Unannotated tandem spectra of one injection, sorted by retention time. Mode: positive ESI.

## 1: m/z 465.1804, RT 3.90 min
331.1575  4
377.0813  2
387.1706  62
408.2509  2
409.0937  37
433.1331  100
465.1830  3

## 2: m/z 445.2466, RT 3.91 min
211.1710  6
237.1285  7
255.0616  7
271.2891  7
294.1875  6
295.2827  9
313.1823  7
315.1087  6
325.2655  6
354.3398  7
355.3445  19
357.1826  19
385.1618  24
387.2593  20
401.1100  8
403.2614  6
409.1548  13
413.0052  15
427.2249  100
428.3241  58
429.1474  49
436.8843  7

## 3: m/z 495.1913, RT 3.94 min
369.1875  15
439.1395  100

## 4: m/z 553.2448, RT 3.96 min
295.1656  3
309.2879  3
320.3960  3
365.2890  3
367.0665  3
421.3055  2
423.2725  4
425.1961  2
463.3851  3
465.2963  7
466.2194  5
477.4053  6
479.3005  2
493.1700  14
494.1004  3
495.2873  100
507.2090  3
517.0569  2
521.4258  4
534.4177  5
535.3857  19
544.1940  4

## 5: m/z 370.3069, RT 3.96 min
92.1020  2
92.9669  2
95.0656  2
109.0669  2
114.9574  2
147.1161  3
174.0604  2
181.0249  7
196.0653  3
206.1150  3
208.1310  5
220.1304  5
222.1460  4
234.1450  3
303.6925  2
311.1856  4
332.2198  6
334.2357  100
357.8954  3
360.0050  3

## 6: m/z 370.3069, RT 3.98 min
196.1696  4
222.2263  4
239.1139  4
247.2906  4
280.2831  4
281.1075  4
282.2739  4
306.3788  3
307.1842  5
310.1269  9
311.1864  10
312.2878  10
314.2018  5
322.3146  4
324.2773  5
325.2948  5
326.2620  4
332.2852  10
334.2205  100
335.1932  8
352.2213  32
353.2322  41

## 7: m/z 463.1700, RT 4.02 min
275.0085  14
351.0398  19
407.1026  100
463.1656  37

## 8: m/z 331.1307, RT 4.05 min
83.0630  10
101.0991  6
175.0219  64
181.0042  6
227.0347  10
231.0744  49
271.1629  3
275.0471  100
277.2357  3
294.2521  6
295.2410  7
312.2742  3
313.1837  17
314.1780  4

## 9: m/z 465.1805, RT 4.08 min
331.2387  4
377.1407  2
387.2090  62
387.8448  3
408.2247  2
409.1689  39
433.1818  100

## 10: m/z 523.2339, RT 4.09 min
365.1559  3
419.3741  2
447.3707  5
463.2196  10
464.1952  3
465.1608  100
479.0946  2
505.3134  10
506.3709  10

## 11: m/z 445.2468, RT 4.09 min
207.0677  8
227.1776  12
253.1577  8
281.2181  12
283.2033  7
297.1184  13
313.1346  13
332.8195  15
335.3834  14
355.0900  15
357.2754  8
371.3988  12
381.7654  8
391.4410  13
399.2340  14
400.9327  11
409.2376  20
413.4953  7
427.1380  76
428.3092  100
429.1266  54
436.5170  20

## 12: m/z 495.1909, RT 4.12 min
369.2228  13
439.1552  100

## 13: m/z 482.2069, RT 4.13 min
280.2112  4
294.2364  2
295.2795  2
422.2179  2
423.1895  4
424.2252  2
425.1910  3
426.1884  3
447.2082  2
464.3670  18
465.1842  100

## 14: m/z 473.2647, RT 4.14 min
209.1545  5
255.1595  11
283.1636  8
325.1851  7
341.0606  9
343.2889  6
353.1469  9
374.9373  10
385.1790  16
399.3196  7
409.2110  24
410.2169  9
413.2687  15
415.2835  21
417.0511  12
425.4291  26
427.1397  7
429.1604  7
438.2357  5
455.3762  43
456.2433  29
467.4322  100

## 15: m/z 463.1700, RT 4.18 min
275.0087  12
351.0401  20
407.1031  100
463.1659  31

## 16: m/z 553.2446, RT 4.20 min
439.2042  2
465.1376  6
466.3126  4
479.2802  2
493.1957  7
495.1648  100
496.0855  3
509.1790  3
517.2689  3
534.5861  2
535.2961  10

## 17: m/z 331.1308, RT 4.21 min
83.0919  11
101.0738  4
175.0392  66
181.0288  7
227.0495  10
231.0674  42
275.0635  100
295.2447  3
313.2070  10
314.2146  2

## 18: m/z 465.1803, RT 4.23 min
331.1322  4
377.1169  3
387.1910  64
409.0795  57
433.1469  100
433.7701  3

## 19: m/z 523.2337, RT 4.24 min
279.0891  4
397.1942  3
425.0355  4
433.1928  3
445.4090  2
447.3978  14
463.1875  10
465.1928  100
479.1714  3
491.2585  2
493.0337  2
505.3907  8

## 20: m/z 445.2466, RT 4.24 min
235.1476  16
237.2549  14
241.1632  15
255.1398  15
257.2132  12
291.2466  14
319.1464  17
325.1664  11
331.1418  11
347.1643  15
354.2336  18
355.1683  19
357.1279  14
371.2845  14
385.2437  26
397.2215  17
401.3802  11
425.4183  12
427.2369  100
428.3133  45
429.1694  47
436.8293  26

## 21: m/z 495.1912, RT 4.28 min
369.2032  13
439.0967  100

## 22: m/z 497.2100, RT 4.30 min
97.0049  18
101.0597  3
117.0101  3
149.0365  6
167.0469  8
181.0262  2
189.0314  21
195.0421  2
197.0577  50
241.0631  14
245.0942  100
301.1568  37
314.1237  3
370.1865  6
371.1902  2
391.1078  7
401.2096  55
409.1189  4
419.2198  16
440.1320  7
441.1346  4
447.1707  12

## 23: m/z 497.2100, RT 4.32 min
197.0371  13
301.1257  2
401.1859  43
419.1853  100
440.1117  5
441.1084  10
447.1062  21
465.1439  56
479.1385  27

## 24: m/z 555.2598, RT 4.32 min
465.2603  3
495.3314  2
496.2627  6
497.1638  100
497.8698  3
536.6760  3
537.3139  5

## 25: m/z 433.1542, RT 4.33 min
146.9931  2
321.0075  19
347.0673  4
377.0640  100
387.1978  3
388.1481  5
396.2925  5
397.2987  3
414.2438  6
415.2528  3

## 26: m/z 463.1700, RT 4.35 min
275.0085  9
351.0399  18
407.1026  100
463.1656  26

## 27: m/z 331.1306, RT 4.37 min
83.0776  8
101.0858  3
174.9702  66
181.0402  5
227.0026  9
231.0555  38
275.0714  100
313.2433  5

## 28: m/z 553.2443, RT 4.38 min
465.1959  12
466.2027  10
493.3089  3
494.2286  2
495.1822  100
534.3796  3
535.3045  5
544.7527  2

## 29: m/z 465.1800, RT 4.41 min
331.1665  4
377.1174  2
387.2191  64
408.1898  2
409.1649  25
433.1681  100

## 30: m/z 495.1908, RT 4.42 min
369.1476  12
439.1094  100

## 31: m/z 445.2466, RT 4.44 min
111.0171  10
124.0945  11
165.1901  11
298.7171  14
306.2953  17
309.3119  9
313.3672  15
315.2442  10
337.1826  15
360.0917  15
368.2677  9
385.0722  32
387.1064  28
388.9007  21
401.1844  10
410.1811  29
413.4679  13
426.3692  18
427.3511  42
428.2704  28
429.1354  33
445.2465  100

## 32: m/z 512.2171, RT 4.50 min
341.2515  4
436.4008  6
452.1411  4
454.3580  5
466.2811  7
467.1578  36
494.2601  8
495.2295  100
503.6104  2

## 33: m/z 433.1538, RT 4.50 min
147.0441  3
320.9912  25
347.0452  5
377.0724  100
387.2138  10
388.1600  39
415.2928  2
416.2934  2

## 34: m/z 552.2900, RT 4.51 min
138.0862  8
197.0900  7
324.1495  7
387.4195  8
409.2155  13
410.2844  8
425.2233  39
451.2873  10
465.2032  57
476.2987  11
491.5042  7
492.2520  19
493.3287  10
494.5586  13
495.2759  100
499.2285  19
517.3184  8
526.1379  8
533.1407  15
534.2005  12
535.3445  7
546.7206  12

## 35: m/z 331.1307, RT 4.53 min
83.0665  12
101.0767  4
175.0253  68
181.0840  7
227.0506  10
231.0742  44
275.0886  100
313.1351  3

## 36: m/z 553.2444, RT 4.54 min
494.1606  4
495.1399  89
496.1418  100
509.2900  3
537.3037  5
545.0815  3

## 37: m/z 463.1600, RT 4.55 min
147.1167  1
275.0085  12
351.0396  10
370.0806  1
405.1232  2
406.1266  7
407.1017  50
463.1647  100

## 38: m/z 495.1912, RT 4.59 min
195.0318  3
369.1709  10
439.1268  100
440.0746  5

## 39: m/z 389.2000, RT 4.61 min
175.0157  5
176.0195  4
177.0201  4
231.0782  3
232.0813  3
233.0837  3
276.0711  3
277.0731  5
331.1290  3
332.1346  29
333.1364  100
389.1992  14

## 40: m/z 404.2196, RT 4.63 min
99.1224  4
115.1427  5
215.1619  4
227.2307  5
243.1766  6
297.1644  4
327.3792  7
330.0999  4
344.2053  5
345.2454  7
346.2468  6
349.1851  23
358.1831  5
359.3848  4
368.2659  5
369.2534  10
372.4246  4
386.1152  26
387.2710  100
394.6643  3
395.9869  5
399.0864  5

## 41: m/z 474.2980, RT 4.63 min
123.1031  4
255.1087  5
342.1390  5
352.9936  4
369.3018  4
370.7291  7
387.1377  100
397.2385  9
399.2995  5
401.1463  4
411.2421  7
414.1140  9
414.9711  5
416.2467  6
419.1539  4
421.3333  5
429.3139  6
438.2828  4
439.2160  24
445.7079  4
456.0113  36
457.2140  86

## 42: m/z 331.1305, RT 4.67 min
83.0457  10
101.0305  5
174.9938  72
181.0462  6
226.9853  11
231.0193  43
275.0075  100
299.2783  2
301.1223  2
313.1741  6

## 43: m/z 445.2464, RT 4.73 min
95.0915  19
112.1066  18
169.2068  14
223.1667  11
271.0702  12
318.1547  11
333.1550  10
340.8581  32
351.1530  18
354.2788  11
361.2013  10
362.9013  13
364.7195  18
369.3891  12
371.3579  19
387.2096  35
389.2003  11
401.4490  11
427.3275  100
428.3413  29
429.2297  30
436.2332  21

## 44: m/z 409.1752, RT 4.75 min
123.1499  7
181.1526  5
223.1109  5
237.1669  6
277.1703  5
283.3241  6
295.0914  7
307.2433  6
309.2826  7
321.0976  8
331.1204  7
347.3578  8
349.2012  29
350.3082  7
351.2767  22
363.2927  11
365.2072  9
369.2240  5
373.3601  15
377.3834  19
391.2720  100
392.3265  15

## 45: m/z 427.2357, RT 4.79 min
123.0969  10
185.1549  42
195.0625  15
203.2356  13
255.2206  18
267.1200  20
269.2160  50
283.1839  10
287.3086  14
295.1500  14
297.1703  28
311.1145  10
315.2400  64
353.2107  22
367.3308  45
368.3044  10
369.1421  20
381.1995  11
391.1918  17
395.1888  11
409.2356  100
410.3487  57

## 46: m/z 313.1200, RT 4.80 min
83.0724  59
169.1312  2
175.0010  27
227.0735  8
231.0487  4
238.9728  3
253.1901  3
257.0270  100
267.2667  3
277.2049  3
283.1586  3
294.1923  4
295.1946  17
296.2797  3

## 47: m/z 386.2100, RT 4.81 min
152.0149  2
161.0484  3
238.1915  3
256.1440  4
297.2754  4
298.2008  5
303.3264  3
309.0943  3
312.3889  2
313.1490  2
313.9866  3
323.2614  2
326.2251  6
327.1665  3
341.3481  3
350.2722  8
351.2584  7
367.3255  3
369.2234  100

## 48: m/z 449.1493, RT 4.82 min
147.1172  5
260.9930  35
337.0247  55
354.1922  6
392.1452  3
393.0874  100
449.1497  47

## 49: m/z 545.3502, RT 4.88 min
357.2253  15
385.1666  16
415.3179  19
423.3818  22
445.2611  15
447.2115  13
455.4596  14
457.3022  19
468.4896  19
469.4690  42
485.0349  75
486.3930  27
487.3165  74
489.0578  84
499.3309  13
501.1195  26
503.2955  34
509.3017  19
510.4866  19
515.3318  18
527.2945  100
528.2328  67

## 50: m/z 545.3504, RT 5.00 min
245.1421  6
255.2115  8
283.1258  6
313.1618  7
385.2621  7
429.3894  7
441.1732  11
455.4162  11
457.3300  8
468.4698  14
469.4250  12
471.2885  10
485.1762  41
486.4274  15
487.4225  20
488.1349  11
489.1199  100
500.4368  9
501.2172  8
509.3638  7
510.3292  10
527.2752  48

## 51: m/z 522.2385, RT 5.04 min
449.0900  100
450.0161  2
466.1777  8
467.1611  5
504.3851  17
505.1868  42
513.5757  3

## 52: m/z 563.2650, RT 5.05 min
283.0730  2
343.3597  3
384.3274  3
487.4470  4
502.1982  3
503.2625  11
505.2126  4
506.2271  3
507.1841  100
527.2479  6
531.2830  2
535.4703  2
536.9217  2
544.3845  5
545.2815  17
546.2286  5
554.4131  3

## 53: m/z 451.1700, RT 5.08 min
117.0101  3
135.0209  3
147.0208  2
165.0315  14
175.0158  5
231.0786  7
260.9930  7
261.9962  3
262.9972  3
275.0686  4
313.1207  5
321.0295  6
331.1312  100
338.0284  3
339.0401  13
369.1835  8
377.0925  42
387.1942  53
394.0901  5
395.1024  86
433.1548  53
451.1641  40

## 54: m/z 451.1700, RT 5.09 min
331.2101  4
387.1799  57
393.0776  4
394.0959  15
395.0714  100
395.7735  3
433.1270  48

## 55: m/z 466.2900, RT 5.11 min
104.0944  15
184.0386  27
448.3393  100
449.1720  38

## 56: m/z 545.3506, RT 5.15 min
300.0888  10
321.7953  8
340.3529  5
343.8232  6
399.3803  5
419.3324  5
425.1708  8
444.8724  7
447.1736  6
456.7577  12
457.3924  5
477.4703  6
485.3195  11
487.5612  5
489.2100  25
507.5562  5
510.3630  5
527.3555  20
528.4281  16
536.2717  100
537.0032  49
537.6931  9

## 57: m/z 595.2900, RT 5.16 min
213.0550  2
409.1060  2
425.1132  10
481.1756  100
539.2285  40
595.2930  6

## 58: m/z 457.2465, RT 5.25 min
150.0439  2
156.1385  64
157.1421  10
177.0289  3
209.9622  2
213.0081  100
251.8630  3
325.1633  3
331.0870  3
401.0340  4
437.2367  3
457.2486  12

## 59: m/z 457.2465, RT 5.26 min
156.0930  70
157.1085  23
193.1225  11
212.9828  52
253.1559  16
267.1641  20
325.2128  22
327.1875  25
367.4233  10
369.2013  19
372.3496  12
390.4406  11
397.1476  51
398.1671  13
399.2800  29
401.0980  54
411.2785  16
413.1672  22
421.2395  11
422.3004  19
439.1769  100
440.2414  20

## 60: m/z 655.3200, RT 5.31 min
181.0266  2
283.1101  4
313.1208  10
369.1837  25
487.1290  5
543.1921  58
599.2551  100
655.3178  54

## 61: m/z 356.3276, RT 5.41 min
203.1849  10
242.1489  10
292.8182  10
318.2400  100
349.7503  13

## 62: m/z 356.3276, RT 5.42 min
179.2032  7
181.1060  14
183.1474  10
209.0096  9
212.2038  6
225.0691  10
226.8673  7
294.2421  8
295.1352  8
296.2668  15
297.2377  19
298.1762  14
310.1957  14
314.1520  9
315.1856  7
318.2508  100
319.3357  13
320.2847  15
321.2029  20
324.2594  15
338.2627  70
339.2721  87

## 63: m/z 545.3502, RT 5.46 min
195.1280  5
275.3187  6
312.2693  5
341.2930  5
357.2319  9
373.2572  6
381.1864  6
397.3893  6
399.1519  5
419.1598  9
445.4745  12
455.1558  6
457.3066  9
463.3077  10
470.9240  9
482.3847  12
485.4582  8
500.3089  4
509.1518  13
510.5316  4
527.6994  15
545.3579  100

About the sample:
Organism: Homo sapiens
Instrument: LTQ Velos ETD
Material: cerebrospinal fluid
Clinical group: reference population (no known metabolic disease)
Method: lipidomics LC-MS/MS positive mode
Data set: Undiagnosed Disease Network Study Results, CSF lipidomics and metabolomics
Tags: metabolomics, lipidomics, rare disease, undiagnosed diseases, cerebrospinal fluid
